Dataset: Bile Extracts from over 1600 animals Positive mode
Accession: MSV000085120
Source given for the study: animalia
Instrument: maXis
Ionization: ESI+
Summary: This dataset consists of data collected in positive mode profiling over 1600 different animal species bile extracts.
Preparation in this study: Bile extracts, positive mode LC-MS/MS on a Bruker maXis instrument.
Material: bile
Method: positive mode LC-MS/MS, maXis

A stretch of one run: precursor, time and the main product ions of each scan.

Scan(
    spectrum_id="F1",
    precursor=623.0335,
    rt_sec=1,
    ions=[(540.007, 100), (623.031, 90), (477.989, 36), (558.019, 35), (475.996, 22), (455.987, 20), (393.970, 19), (413.975, 13), (415.973, 13), (541.007, 11)]
)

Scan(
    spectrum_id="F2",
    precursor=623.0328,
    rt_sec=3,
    ions=[(623.033, 100), (540.007, 92), (477.990, 37), (558.017, 32), (475.995, 25), (393.970, 20), (455.989, 20), (331.954, 14), (415.970, 13), (413.976, 13)]
)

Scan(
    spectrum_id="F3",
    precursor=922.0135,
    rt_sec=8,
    ions=[(301.144, 100), (922.020, 56), (644.006, 15), (302.145, 13), (622.009, 7), (302.945, 6), (303.154, 5), (454.832, 5)]
)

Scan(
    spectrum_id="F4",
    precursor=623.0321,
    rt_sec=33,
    ions=[(540.005, 100), (623.032, 95), (477.989, 42), (558.019, 36), (475.991, 27), (393.971, 26), (455.991, 25), (415.973, 15), (541.010, 14), (351.961, 14)]
)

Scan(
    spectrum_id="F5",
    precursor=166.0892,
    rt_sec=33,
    ions=[(120.085, 100), (103.059, 82), (121.087, 15), (104.060, 14), (103.023, 4), (103.035, 4), (107.057, 4)]
)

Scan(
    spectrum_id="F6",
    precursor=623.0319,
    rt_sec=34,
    ions=[(540.006, 100), (623.031, 94), (477.989, 47), (558.015, 30), (475.992, 22), (393.969, 22), (455.987, 19), (413.972, 19), (541.009, 17), (415.977, 12)]
)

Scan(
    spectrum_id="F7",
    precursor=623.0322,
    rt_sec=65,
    ions=[(540.004, 100), (623.032, 99), (477.989, 43), (558.016, 33), (393.973, 25), (475.991, 24), (455.986, 19), (415.969, 16), (413.974, 14), (541.005, 14)]
)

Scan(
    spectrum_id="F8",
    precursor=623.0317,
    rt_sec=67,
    ions=[(540.007, 100), (623.032, 93), (477.989, 39), (558.015, 37), (393.971, 23), (455.986, 21), (475.994, 20), (413.974, 16), (541.001, 14), (415.971, 13)]
)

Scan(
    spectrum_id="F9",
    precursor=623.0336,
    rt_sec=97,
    ions=[(540.007, 100), (623.034, 92), (477.988, 46), (558.020, 38), (475.992, 24), (393.967, 22), (455.989, 15), (413.973, 15), (541.004, 12), (415.972, 12)]
)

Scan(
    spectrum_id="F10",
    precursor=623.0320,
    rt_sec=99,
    ions=[(540.004, 100), (623.029, 87), (477.988, 36), (558.020, 33), (475.993, 24), (393.968, 24), (455.987, 23), (413.977, 16), (415.977, 16), (331.954, 16)]
)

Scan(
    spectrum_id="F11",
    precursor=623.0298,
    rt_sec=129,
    ions=[(540.005, 100), (623.031, 90), (477.991, 40), (558.016, 31), (475.996, 25), (393.972, 23), (455.979, 20), (413.979, 15), (541.006, 14), (331.954, 12)]
)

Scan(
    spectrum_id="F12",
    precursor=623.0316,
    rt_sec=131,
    ions=[(540.005, 100), (623.033, 88), (477.989, 38), (558.019, 33), (475.996, 24), (455.987, 20), (393.971, 18), (413.975, 17), (331.954, 14), (415.972, 13)]
)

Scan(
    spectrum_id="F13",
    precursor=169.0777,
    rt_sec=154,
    ions=[(169.079, 100), (115.058, 12), (142.061, 6), (129.070, 5), (155.078, 5)]
)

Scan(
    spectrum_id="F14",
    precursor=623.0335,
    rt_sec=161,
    ions=[(540.006, 100), (623.033, 78), (477.990, 39), (558.014, 30), (455.987, 22), (475.990, 18), (393.971, 18), (415.972, 15), (413.973, 13), (541.008, 13)]
)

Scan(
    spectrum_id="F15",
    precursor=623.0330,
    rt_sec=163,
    ions=[(540.007, 100), (623.032, 85), (477.991, 44), (558.018, 31), (455.987, 21), (393.970, 20), (475.993, 18), (415.971, 14), (413.977, 14), (331.948, 14)]
)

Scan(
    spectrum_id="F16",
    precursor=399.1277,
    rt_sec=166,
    ions=[(399.122, 100), (279.082, 15), (356.100, 13), (243.089, 12), (356.126, 11), (349.081, 6), (357.120, 5), (130.093, 5), (283.060, 4), (143.034, 4)]
)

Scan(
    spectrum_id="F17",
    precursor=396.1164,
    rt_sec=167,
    ions=[(377.141, 100), (243.094, 66), (359.066, 56), (279.090, 44), (349.077, 29), (356.124, 25), (200.092, 25), (243.064, 24), (335.063, 24), (358.075, 19)]
)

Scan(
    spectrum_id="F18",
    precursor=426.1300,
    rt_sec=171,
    ions=[(256.098, 100), (255.113, 91), (283.108, 72), (284.094, 31), (241.096, 19), (257.099, 19), (268.084, 13), (227.120, 11), (164.076, 9), (266.082, 9)]
)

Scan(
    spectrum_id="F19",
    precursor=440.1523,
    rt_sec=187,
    ions=[(255.114, 100), (283.107, 80), (268.085, 26), (266.068, 19), (284.112, 18), (240.091, 17), (256.114, 15), (227.120, 12), (255.057, 11), (269.086, 9)]
)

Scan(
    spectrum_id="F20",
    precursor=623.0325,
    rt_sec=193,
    ions=[(540.006, 100), (623.033, 89), (477.990, 43), (558.016, 33), (393.972, 24), (475.994, 21), (455.987, 21), (415.975, 16), (413.975, 14), (331.950, 12)]
)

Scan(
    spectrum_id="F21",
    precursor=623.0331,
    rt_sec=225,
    ions=[(540.008, 100), (623.033, 98), (477.990, 43), (558.016, 34), (393.973, 25), (475.995, 25), (455.987, 22), (415.972, 15), (413.976, 15), (541.007, 13)]
)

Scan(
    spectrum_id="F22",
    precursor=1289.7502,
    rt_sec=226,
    ions=[(462.267, 100), (516.299, 69), (498.288, 52), (1031.595, 45), (480.279, 43), (463.266, 27), (1032.600, 27), (499.295, 17), (517.304, 15), (464.270, 14)]
)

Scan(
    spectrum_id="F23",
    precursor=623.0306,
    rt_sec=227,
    ions=[(540.005, 100), (623.030, 94), (477.990, 45), (558.015, 38), (393.970, 24), (475.994, 23), (455.987, 22), (413.976, 18), (331.955, 15), (415.974, 15)]
)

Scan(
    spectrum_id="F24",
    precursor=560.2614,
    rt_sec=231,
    ions=[(560.263, 100), (558.245, 12), (536.232, 6), (524.225, 4), (558.190, 4), (526.229, 4), (506.236, 4), (123.095, 4), (499.164, 4), (267.082, 4)]
)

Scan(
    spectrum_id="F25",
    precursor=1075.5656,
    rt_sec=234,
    ions=[(560.263, 100), (538.279, 34), (561.261, 24), (539.290, 21), (462.250, 20), (463.272, 13), (484.249, 12), (520.252, 10), (502.255, 9), (562.255, 8)]
)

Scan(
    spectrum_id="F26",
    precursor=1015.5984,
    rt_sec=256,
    ions=[(462.266, 100), (463.269, 30), (516.297, 30), (498.287, 22), (337.252, 21), (208.066, 16), (480.277, 16), (464.265, 9), (517.297, 8), (338.256, 6)]
)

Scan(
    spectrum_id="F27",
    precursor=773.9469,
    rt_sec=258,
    ions=[(462.265, 100), (516.298, 42), (463.270, 33), (337.253, 25), (498.288, 25), (208.066, 23), (480.276, 18), (517.301, 13), (464.265, 10), (338.256, 8)]
)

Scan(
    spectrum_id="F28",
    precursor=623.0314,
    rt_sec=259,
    ions=[(540.006, 100), (623.032, 94), (477.989, 40), (558.018, 34), (475.995, 23), (393.973, 23), (455.987, 20), (415.971, 14), (413.977, 14), (541.007, 11)]
)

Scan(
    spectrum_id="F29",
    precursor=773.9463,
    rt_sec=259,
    ions=[(462.266, 100), (516.297, 35), (463.270, 30), (337.252, 25), (208.065, 23), (498.287, 21), (480.278, 19), (517.301, 11), (464.268, 8), (499.291, 7)]
)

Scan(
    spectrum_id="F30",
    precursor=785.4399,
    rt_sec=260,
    ions=[(538.280, 100), (462.265, 86), (463.270, 31), (516.298, 29), (539.284, 29), (337.251, 20), (520.266, 18), (498.286, 18), (208.066, 17), (480.274, 14)]
)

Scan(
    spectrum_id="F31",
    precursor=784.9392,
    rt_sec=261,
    ions=[(538.280, 100), (462.267, 97), (516.298, 37), (463.271, 36), (539.284, 34), (337.253, 27), (520.268, 26), (208.065, 23), (480.282, 19), (498.288, 18)]
)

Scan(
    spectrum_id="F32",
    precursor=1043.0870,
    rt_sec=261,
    ions=[(538.279, 100), (516.300, 79), (462.265, 45), (539.284, 33), (498.286, 24), (517.301, 21), (480.276, 19), (463.274, 17), (1031.605, 15), (1032.591, 11)]
)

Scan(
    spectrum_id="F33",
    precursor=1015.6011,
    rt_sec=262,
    ions=[(462.266, 100), (463.272, 32), (516.296, 31), (498.287, 24), (480.276, 23), (337.252, 23), (208.066, 17), (517.301, 11), (464.271, 9), (499.287, 7)]
)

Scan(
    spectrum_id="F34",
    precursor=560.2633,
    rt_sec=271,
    ions=[(464.279, 100), (126.025, 45), (201.169, 28), (208.067, 23), (339.267, 21), (465.284, 20), (215.185, 18), (465.244, 16), (175.149, 14), (201.139, 14)]
)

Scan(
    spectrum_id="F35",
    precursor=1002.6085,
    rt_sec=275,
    ions=[(464.281, 100), (465.285, 32), (482.291, 15), (466.282, 10), (483.294, 5), (500.302, 3), (339.267, 2)]
)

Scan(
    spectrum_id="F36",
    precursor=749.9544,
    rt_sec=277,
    ions=[(464.281, 100), (465.284, 30), (482.292, 13), (466.282, 9), (483.295, 4), (339.268, 4), (208.066, 2), (201.167, 2), (500.301, 2)]
)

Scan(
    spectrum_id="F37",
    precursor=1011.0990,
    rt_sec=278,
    ions=[(464.282, 100), (522.284, 97), (482.291, 39), (465.285, 28), (523.288, 26), (500.303, 14), (483.297, 13), (524.285, 11), (504.272, 11), (466.281, 9)]
)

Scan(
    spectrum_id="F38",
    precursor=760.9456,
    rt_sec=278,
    ions=[(464.281, 100), (522.284, 65), (465.285, 32), (504.275, 30), (486.263, 27), (523.289, 20), (482.292, 16), (466.283, 11), (505.277, 8), (524.292, 7)]
)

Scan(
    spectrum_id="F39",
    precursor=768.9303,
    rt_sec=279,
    ions=[(464.281, 100), (522.286, 26), (465.285, 24), (482.291, 10), (504.272, 9), (466.290, 8), (339.269, 7), (502.235, 5), (486.259, 5), (523.284, 4)]
)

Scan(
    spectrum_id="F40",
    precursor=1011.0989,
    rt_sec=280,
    ions=[(464.280, 100), (522.286, 96), (482.295, 43), (523.292, 29), (465.284, 25), (500.302, 16), (483.295, 11), (466.278, 10), (999.602, 9), (524.291, 7)]
)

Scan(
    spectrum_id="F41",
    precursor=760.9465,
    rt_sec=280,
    ions=[(464.282, 100), (522.284, 62), (504.274, 29), (465.287, 28), (486.264, 25), (523.287, 17), (482.291, 15), (505.276, 11), (466.274, 9), (487.270, 6)]
)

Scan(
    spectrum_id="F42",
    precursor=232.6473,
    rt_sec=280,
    ions=[(126.026, 100), (147.119, 18), (133.106, 17), (161.135, 17), (159.118, 14), (199.150, 12), (143.089, 11), (145.104, 11), (173.138, 11), (109.106, 11)]
)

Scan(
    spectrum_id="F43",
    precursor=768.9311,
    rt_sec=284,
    ions=[(464.282, 100), (522.282, 37), (465.286, 28), (486.269, 16), (504.269, 13), (466.289, 7), (505.276, 6), (502.221, 6), (523.285, 6), (339.272, 5)]
)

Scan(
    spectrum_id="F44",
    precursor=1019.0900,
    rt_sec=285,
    ions=[(522.286, 100), (464.282, 44), (523.294, 24), (482.294, 19), (500.303, 16), (465.289, 16), (504.274, 10), (544.265, 6), (466.287, 6), (999.600, 6)]
)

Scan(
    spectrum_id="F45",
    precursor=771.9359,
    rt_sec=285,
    ions=[(522.287, 100), (464.285, 99), (523.293, 50), (504.276, 48), (465.286, 39), (486.263, 31), (466.288, 26), (500.306, 14), (505.289, 14), (544.269, 12)]
)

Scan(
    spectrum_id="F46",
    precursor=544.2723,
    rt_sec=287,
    ions=[(544.267, 100), (542.256, 5), (526.269, 3), (242.005, 3), (518.184, 3), (366.286, 3), (494.008, 3), (538.229, 2), (526.234, 2), (109.093, 2)]
)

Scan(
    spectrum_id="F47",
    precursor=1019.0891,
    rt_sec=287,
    ions=[(522.286, 100), (464.279, 49), (482.294, 27), (523.290, 26), (465.283, 13), (504.275, 11), (500.303, 10), (544.264, 7), (464.215, 6), (516.291, 5)]
)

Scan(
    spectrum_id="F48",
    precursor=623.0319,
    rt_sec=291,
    ions=[(540.006, 100), (623.031, 91), (477.990, 37), (558.018, 31), (475.995, 26), (393.970, 24), (455.987, 17), (413.977, 16), (415.974, 13), (331.951, 12)]
)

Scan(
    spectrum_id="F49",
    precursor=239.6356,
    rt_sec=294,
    ions=[(126.027, 100), (133.105, 38), (108.017, 26), (175.114, 25), (147.118, 19), (149.094, 18), (109.108, 16), (105.078, 16), (157.109, 15), (143.095, 15)]
)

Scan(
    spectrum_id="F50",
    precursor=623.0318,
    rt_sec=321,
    ions=[(540.005, 100), (623.032, 84), (477.989, 43), (558.017, 38), (475.994, 26), (393.969, 22), (455.988, 21), (413.978, 18), (415.971, 14), (331.954, 12)]
)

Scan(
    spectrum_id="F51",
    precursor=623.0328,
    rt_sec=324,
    ions=[(540.006, 100), (623.031, 94), (477.989, 44), (558.016, 36), (393.970, 25), (475.995, 22), (455.985, 20), (413.974, 17), (541.005, 12), (415.974, 12)]
)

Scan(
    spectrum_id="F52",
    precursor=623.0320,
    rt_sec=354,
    ions=[(623.030, 100), (540.004, 99), (477.990, 41), (558.014, 38), (475.994, 24), (393.971, 24), (455.985, 20), (415.971, 14), (331.951, 14), (413.981, 13)]
)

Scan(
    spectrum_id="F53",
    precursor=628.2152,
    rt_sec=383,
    ions=[(301.143, 100), (302.142, 29), (349.055, 14), (217.031, 9), (105.040, 7), (267.111, 6), (115.951, 5), (315.067, 5), (625.353, 5), (512.281, 5)]
)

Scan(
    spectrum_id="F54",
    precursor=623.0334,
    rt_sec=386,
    ions=[(623.035, 100), (540.008, 83), (477.989, 52), (558.016, 36), (393.968, 32), (475.994, 22), (455.987, 18), (413.977, 15), (415.969, 14), (541.007, 14)]
)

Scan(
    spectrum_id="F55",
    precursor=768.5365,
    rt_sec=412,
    ions=[(184.077, 100), (627.534, 25), (164.007, 20), (337.270, 10), (184.026, 10), (203.178, 9), (204.087, 9), (464.285, 8), (129.140, 8), (120.968, 7)]
)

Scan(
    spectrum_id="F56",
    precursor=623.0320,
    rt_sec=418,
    ions=[(540.007, 100), (623.031, 97), (477.986, 56), (558.019, 32), (393.971, 32), (475.994, 27), (455.980, 20), (413.972, 17), (331.955, 13), (415.977, 12)]
)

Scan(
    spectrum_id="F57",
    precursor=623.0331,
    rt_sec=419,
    ions=[(540.009, 100), (623.031, 81), (477.988, 45), (558.015, 29), (455.990, 28), (475.995, 23), (393.974, 23), (331.953, 21), (541.009, 15), (415.976, 14)]
)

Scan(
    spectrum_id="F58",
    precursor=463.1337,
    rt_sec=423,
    ions=[(299.063, 100), (225.045, 83), (223.065, 52), (300.062, 26), (283.030, 25), (285.006, 20), (226.046, 20), (227.045, 16), (224.067, 14), (266.995, 13)]
)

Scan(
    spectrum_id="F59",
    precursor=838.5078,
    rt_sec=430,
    ions=[(184.077, 100), (781.543, 17), (185.078, 13), (780.557, 13), (146.985, 12), (598.501, 10), (597.499, 9), (721.490, 9), (599.512, 8), (782.583, 8)]
)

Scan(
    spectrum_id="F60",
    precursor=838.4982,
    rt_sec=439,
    ions=[(184.076, 100), (146.984, 26), (780.551, 19), (782.564, 18), (652.593, 15), (597.480, 14), (781.553, 14), (721.468, 12), (185.079, 11), (186.077, 9)]
)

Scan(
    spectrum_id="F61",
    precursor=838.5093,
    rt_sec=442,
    ions=[(184.074, 100), (780.549, 20), (146.986, 19), (164.995, 12), (597.483, 9), (722.487, 8), (575.487, 8), (782.582, 8), (780.490, 6), (356.071, 6)]
)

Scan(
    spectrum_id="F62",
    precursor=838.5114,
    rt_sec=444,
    ions=[(184.075, 100), (146.982, 22), (780.564, 14), (597.476, 13), (185.077, 13), (721.460, 11), (781.539, 9), (723.496, 8), (124.999, 8), (575.485, 8)]
)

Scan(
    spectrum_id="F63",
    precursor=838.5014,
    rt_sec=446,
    ions=[(184.075, 100), (780.554, 21), (146.983, 15), (782.575, 14), (597.482, 11), (721.480, 10), (781.548, 7), (780.499, 7), (782.528, 7), (185.078, 6)]
)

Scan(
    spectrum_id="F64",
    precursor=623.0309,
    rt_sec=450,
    ions=[(540.004, 100), (623.032, 89), (477.989, 50), (558.018, 31), (475.991, 30), (393.973, 29), (455.989, 20), (413.975, 18), (331.958, 15), (415.972, 14)]
)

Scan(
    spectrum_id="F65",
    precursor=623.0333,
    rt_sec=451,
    ions=[(540.007, 100), (623.030, 74), (558.015, 47), (477.992, 46), (475.992, 30), (393.967, 28), (455.990, 23), (413.975, 19), (331.954, 18), (415.968, 16)]
)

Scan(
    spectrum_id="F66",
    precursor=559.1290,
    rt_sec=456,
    ions=[(559.124, 100), (301.063, 12), (223.066, 8), (225.063, 6), (224.068, 5), (155.062, 5), (355.061, 5), (227.040, 4), (357.032, 4), (226.945, 4)]
)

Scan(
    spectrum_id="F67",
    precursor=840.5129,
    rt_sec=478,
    ions=[(184.076, 100), (146.986, 34), (185.078, 22), (782.569, 21), (577.513, 19), (780.534, 15), (724.494, 15), (783.538, 14), (722.494, 13), (781.549, 13)]
)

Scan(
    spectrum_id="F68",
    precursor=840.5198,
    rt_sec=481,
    ions=[(184.075, 100), (146.986, 29), (782.557, 17), (780.560, 10), (597.513, 9), (783.576, 9), (838.211, 9), (655.591, 7), (599.515, 7), (721.493, 6)]
)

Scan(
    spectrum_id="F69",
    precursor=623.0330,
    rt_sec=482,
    ions=[(540.008, 100), (623.033, 80), (477.992, 33), (558.017, 28), (393.968, 25), (413.977, 22), (475.981, 17), (541.002, 16), (415.972, 15), (455.989, 14)]
)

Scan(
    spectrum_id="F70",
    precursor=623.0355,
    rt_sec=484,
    ions=[(540.006, 100), (623.031, 94), (477.991, 45), (558.017, 31), (455.989, 27), (393.971, 22), (415.974, 22), (413.979, 20), (475.985, 19), (541.012, 19)]
)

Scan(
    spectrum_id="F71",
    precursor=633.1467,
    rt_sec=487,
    ions=[(633.146, 100), (301.064, 4), (224.062, 3), (167.057, 2), (225.041, 2), (361.030, 2), (274.091, 2), (158.958, 2), (375.078, 2), (264.260, 2)]
)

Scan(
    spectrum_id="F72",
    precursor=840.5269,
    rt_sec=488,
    ions=[(184.074, 100), (146.984, 28), (782.565, 16), (721.475, 14), (185.085, 14), (837.196, 14), (723.492, 13), (782.515, 13), (838.205, 13), (597.486, 12)]
)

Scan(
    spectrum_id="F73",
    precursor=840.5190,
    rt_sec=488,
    ions=[(184.074, 100), (146.984, 25), (782.557, 15), (599.496, 14), (780.550, 13), (577.525, 10), (185.077, 10), (723.503, 10), (600.522, 8), (721.480, 8)]
)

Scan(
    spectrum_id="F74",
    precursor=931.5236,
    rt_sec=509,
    ions=[(286.990, 100), (184.075, 39), (305.980, 36), (931.522, 30), (146.990, 13), (287.990, 10), (111.117, 10), (782.565, 10), (305.001, 9), (647.238, 8)]
)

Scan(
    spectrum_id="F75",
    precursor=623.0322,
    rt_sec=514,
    ions=[(540.009, 100), (623.031, 90), (477.990, 62), (558.020, 46), (393.967, 37), (455.990, 35), (331.953, 24), (475.996, 24), (413.977, 21), (541.010, 18)]
)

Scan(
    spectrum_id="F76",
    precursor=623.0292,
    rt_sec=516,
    ions=[(540.006, 100), (623.033, 96), (477.987, 40), (558.016, 31), (475.988, 28), (393.970, 26), (455.989, 20), (415.959, 18), (413.976, 13), (541.008, 12)]
)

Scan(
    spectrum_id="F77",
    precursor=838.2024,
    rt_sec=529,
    ions=[(184.075, 100), (185.079, 20), (838.199, 10), (146.988, 6), (226.946, 6), (597.494, 4), (652.582, 4), (239.091, 3), (782.490, 3), (652.522, 3)]
)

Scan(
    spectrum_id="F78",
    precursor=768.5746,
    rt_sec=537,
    ions=[(184.074, 100), (226.954, 23), (185.078, 10), (164.000, 8), (627.549, 6), (200.951, 6), (184.893, 6), (628.553, 5), (104.104, 4), (227.946, 4)]
)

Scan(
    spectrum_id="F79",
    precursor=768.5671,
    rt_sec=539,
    ions=[(184.076, 100), (226.955, 24), (120.971, 12), (164.012, 11), (294.936, 10), (185.076, 9), (605.549, 8), (226.914, 8), (158.963, 8), (765.520, 8)]
)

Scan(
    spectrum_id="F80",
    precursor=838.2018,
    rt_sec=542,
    ions=[(184.073, 100), (838.196, 31), (226.948, 17), (299.063, 11), (146.984, 9), (216.928, 9), (356.057, 8), (158.969, 8), (167.050, 7), (301.051, 7)]
)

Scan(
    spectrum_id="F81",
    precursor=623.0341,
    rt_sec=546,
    ions=[(623.036, 100), (540.007, 97), (477.988, 41), (558.015, 33), (216.925, 23), (413.960, 18), (455.992, 17), (226.950, 16), (204.978, 15), (541.005, 15)]
)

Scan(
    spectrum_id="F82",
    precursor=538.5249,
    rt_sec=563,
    ions=[(264.266, 100), (265.268, 43), (282.283, 25), (200.955, 23), (252.271, 19), (426.798, 9), (158.963, 8), (256.261, 8), (282.249, 8), (132.992, 6)]
)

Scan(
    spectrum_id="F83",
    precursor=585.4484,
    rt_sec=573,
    ions=[(585.451, 100), (184.897, 13), (530.390, 12), (158.962, 12), (135.002, 10), (175.023, 9), (175.962, 9), (244.986, 8), (216.925, 7), (176.069, 7)]
)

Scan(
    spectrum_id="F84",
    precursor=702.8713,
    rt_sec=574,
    ions=[(226.951, 100), (158.968, 18), (294.939, 13), (227.965, 10), (362.927, 9), (243.950, 6), (216.914, 6), (338.100, 5), (206.871, 5), (260.884, 5)]
)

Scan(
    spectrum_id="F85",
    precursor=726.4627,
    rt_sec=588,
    ions=[(685.436, 100), (686.439, 41), (687.437, 10), (726.471, 3), (226.951, 2), (216.920, 2)]
)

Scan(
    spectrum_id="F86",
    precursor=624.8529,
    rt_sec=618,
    ions=[(622.030, 100), (623.041, 30), (216.923, 28), (158.966, 26), (226.955, 20), (540.007, 17), (477.996, 12), (156.993, 9), (393.964, 8), (200.948, 8)]
)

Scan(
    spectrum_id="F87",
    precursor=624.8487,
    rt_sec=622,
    ions=[(622.027, 100), (226.951, 43), (158.966, 38), (540.009, 28), (216.921, 18), (623.024, 14), (135.004, 14), (475.978, 14), (478.002, 10), (558.014, 9)]
)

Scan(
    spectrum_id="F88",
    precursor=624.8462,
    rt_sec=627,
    ions=[(622.024, 100), (216.925, 36), (623.015, 32), (540.004, 23), (226.949, 21), (158.968, 18), (477.978, 10), (475.970, 10), (294.937, 10), (331.944, 8)]
)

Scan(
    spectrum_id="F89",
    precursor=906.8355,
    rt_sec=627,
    ions=[(226.953, 100), (362.920, 34), (430.889, 23), (294.925, 17), (158.963, 13), (498.901, 13), (270.978, 13), (283.027, 10), (227.958, 9), (252.037, 6)]
)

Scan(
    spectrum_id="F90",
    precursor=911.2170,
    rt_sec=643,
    ions=[(911.217, 100), (239.096, 21), (356.071, 17), (226.955, 16), (355.069, 16), (431.082, 15), (299.065, 15), (359.032, 14), (357.069, 14), (225.047, 13)]
)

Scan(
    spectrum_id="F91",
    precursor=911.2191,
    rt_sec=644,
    ions=[(911.220, 100), (239.096, 17), (359.028, 14), (355.068, 13), (299.064, 11), (356.068, 10), (167.057, 10), (360.028, 9), (429.087, 9), (226.953, 8)]
)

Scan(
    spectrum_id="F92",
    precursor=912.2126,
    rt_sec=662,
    ions=[(912.214, 100), (167.060, 20), (357.071, 19), (225.041, 18), (359.028, 18), (226.951, 18), (239.096, 16), (299.060, 16), (361.026, 13), (431.085, 13)]
)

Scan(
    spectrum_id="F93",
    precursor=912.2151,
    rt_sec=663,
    ions=[(912.222, 100), (239.096, 21), (355.072, 21), (226.953, 15), (361.022, 14), (240.095, 13), (431.083, 13), (299.059, 11), (301.065, 11), (357.070, 9)]
)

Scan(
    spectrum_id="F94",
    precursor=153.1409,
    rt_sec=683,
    ions=[(153.141, 100), (96.086, 10), (125.106, 10), (112.091, 5)]
)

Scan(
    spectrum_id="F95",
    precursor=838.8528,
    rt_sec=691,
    ions=[(226.954, 100), (362.916, 27), (294.932, 21), (430.915, 17), (158.966, 16), (706.658, 7), (294.895, 6), (297.004, 5), (557.451, 5)]
)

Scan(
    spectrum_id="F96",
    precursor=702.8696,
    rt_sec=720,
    ions=[(226.955, 100), (158.968, 37), (294.940, 16), (430.898, 9), (456.907, 6), (156.986, 6), (365.270, 5), (226.841, 5)]
)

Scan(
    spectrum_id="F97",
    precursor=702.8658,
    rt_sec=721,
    ions=[(226.954, 100), (158.968, 38), (294.941, 10), (362.925, 6), (227.958, 6), (243.940, 5), (430.910, 5), (228.951, 4)]
)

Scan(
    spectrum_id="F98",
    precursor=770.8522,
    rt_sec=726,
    ions=[(226.950, 100), (158.966, 16), (362.919, 15), (294.936, 12), (430.911, 7), (227.958, 5), (363.938, 3), (200.947, 3), (498.894, 3), (431.002, 3)]
)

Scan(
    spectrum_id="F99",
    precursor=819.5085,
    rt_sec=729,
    ions=[(463.217, 100), (226.952, 36), (464.224, 12), (362.927, 9), (243.945, 9), (461.204, 9), (817.506, 7), (158.956, 6), (311.931, 5), (216.920, 5)]
)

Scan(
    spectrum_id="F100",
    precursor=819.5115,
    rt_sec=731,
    ions=[(463.220, 100), (819.510, 35), (226.952, 26), (464.220, 18), (817.498, 13), (461.210, 6), (461.181, 6), (481.232, 5), (464.168, 5), (463.129, 4)]
)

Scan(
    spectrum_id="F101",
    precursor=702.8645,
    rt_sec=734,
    ions=[(226.952, 100), (158.968, 19), (362.925, 12), (430.912, 5), (227.954, 5), (294.938, 4), (228.956, 2)]
)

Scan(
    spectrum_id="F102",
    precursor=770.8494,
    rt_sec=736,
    ions=[(226.953, 100), (362.925, 16), (158.970, 13), (184.075, 11), (430.908, 8), (227.954, 6), (294.940, 5), (362.874, 3), (228.957, 2)]
)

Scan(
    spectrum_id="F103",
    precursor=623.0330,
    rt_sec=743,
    ions=[(540.009, 100), (623.033, 92), (477.992, 50), (558.017, 46), (475.991, 29), (393.970, 26), (455.979, 20), (331.949, 18), (413.975, 17), (415.953, 11)]
)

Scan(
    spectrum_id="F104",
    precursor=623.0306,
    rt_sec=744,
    ions=[(540.008, 100), (623.029, 87), (558.015, 39), (477.989, 38), (475.997, 25), (455.996, 22), (393.972, 17), (413.976, 15), (540.998, 14), (415.973, 12)]
)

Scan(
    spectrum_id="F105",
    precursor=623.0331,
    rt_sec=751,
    ions=[(540.004, 100), (623.032, 88), (477.989, 35), (475.996, 30), (558.014, 29), (393.969, 21), (455.987, 20), (413.973, 16), (541.013, 14), (415.973, 13)]
)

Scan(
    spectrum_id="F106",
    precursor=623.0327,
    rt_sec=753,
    ions=[(540.008, 100), (623.031, 92), (477.989, 48), (558.015, 30), (455.988, 21), (393.969, 21), (415.971, 20), (475.995, 19), (331.953, 16), (413.975, 16)]
)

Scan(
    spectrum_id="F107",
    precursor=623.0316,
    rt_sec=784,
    ions=[(540.006, 100), (623.031, 88), (477.988, 36), (558.015, 35), (393.971, 27), (475.997, 26), (455.988, 20), (413.977, 16), (331.953, 13), (415.974, 13)]
)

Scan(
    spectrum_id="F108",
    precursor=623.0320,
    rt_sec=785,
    ions=[(540.005, 100), (623.031, 82), (477.990, 35), (558.016, 35), (393.969, 23), (475.991, 22), (455.986, 21), (413.981, 15), (415.973, 15), (331.956, 14)]
)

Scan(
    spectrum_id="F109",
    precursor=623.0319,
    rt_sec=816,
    ions=[(540.006, 100), (623.033, 88), (477.989, 41), (558.016, 34), (475.993, 25), (455.988, 23), (393.967, 20), (541.009, 16), (413.974, 16), (331.954, 14)]
)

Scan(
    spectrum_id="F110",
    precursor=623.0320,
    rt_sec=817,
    ions=[(540.005, 100), (623.033, 89), (477.990, 40), (558.018, 30), (475.996, 23), (455.986, 20), (393.972, 20), (331.953, 14), (415.972, 14), (541.014, 12)]
)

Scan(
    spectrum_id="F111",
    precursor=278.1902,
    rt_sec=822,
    ions=[(149.024, 100), (150.026, 11), (233.140, 11), (213.922, 7), (206.105, 6), (218.116, 6), (155.093, 5), (233.119, 5)]
)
